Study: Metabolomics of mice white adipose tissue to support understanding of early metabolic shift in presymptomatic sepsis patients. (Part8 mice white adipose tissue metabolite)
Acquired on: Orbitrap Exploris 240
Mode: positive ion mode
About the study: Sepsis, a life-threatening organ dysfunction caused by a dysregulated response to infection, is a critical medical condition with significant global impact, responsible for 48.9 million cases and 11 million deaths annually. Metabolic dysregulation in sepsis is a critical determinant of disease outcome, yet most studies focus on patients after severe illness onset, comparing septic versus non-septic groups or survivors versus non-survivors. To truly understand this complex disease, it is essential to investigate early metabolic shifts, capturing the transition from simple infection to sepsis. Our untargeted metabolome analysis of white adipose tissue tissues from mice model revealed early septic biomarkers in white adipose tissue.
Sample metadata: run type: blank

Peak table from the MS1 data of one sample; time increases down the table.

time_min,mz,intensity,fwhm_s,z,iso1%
11.53,88.087,6.1e4,7,-,-
11.53,237.185,5.9e4,5,-,-
11.53,834.615,5.6e4,5,-,-
11.54,548.452,2.2e5,40,-,-
11.54,127.112,9.3e4,70,-,-
11.54,522.753,5.8e4,10,-,-
11.54,241.143,5.4e4,5,-,-
11.54,454.767,4.9e4,6,-,-
11.55,365.303,8.9e4,5,-,-
11.55,469.329,8.0e4,42,-,-
11.55,215.126,7.8e4,28,-,-
11.55,470.351,6.9e4,9,-,-
11.55,128.964,5.7e4,9,-,-
11.56,285.298,8.1e4,69,-,-
11.56,253.143,7.7e4,16,-,-
11.56,719.703,6.4e4,18,-,-
11.57,551.345,8.2e4,15,-,-
11.57,269.211,8.1e4,59,-,-
11.58,243.195,6.5e4,16,-,-
11.58,295.226,5.7e4,7,-,-
11.58,237.148,5.2e4,5,-,-
11.59,573.358,8.4e4,11,-,-
11.59,192.008,7.0e4,24,-,-
11.59,481.890,6.0e4,5,-,-
11.59,423.275,5.9e4,5,-,-
11.61,601.374,7.2e4,23,-,-
11.62,152.969,8.2e4,9,-,-
11.62,139.075,7.7e4,28,-,-
11.62,361.222,7.7e4,6,-,-
11.62,89.964,7.1e4,7,-,-
11.62,445.288,6.8e4,6,-,-
11.62,183.174,6.8e4,18,-,-
11.62,300.290,6.7e4,16,-,-
11.62,143.107,6.7e4,5,-,-
11.62,230.183,6.6e4,7,-,-
11.62,319.284,5.6e4,5,-,-
11.63,193.970,8.5e4,63,-,-
11.63,244.227,6.3e4,6,-,-
11.63,106.086,6.1e4,16,-,-
11.64,371.363,3.2e5,6,-,-
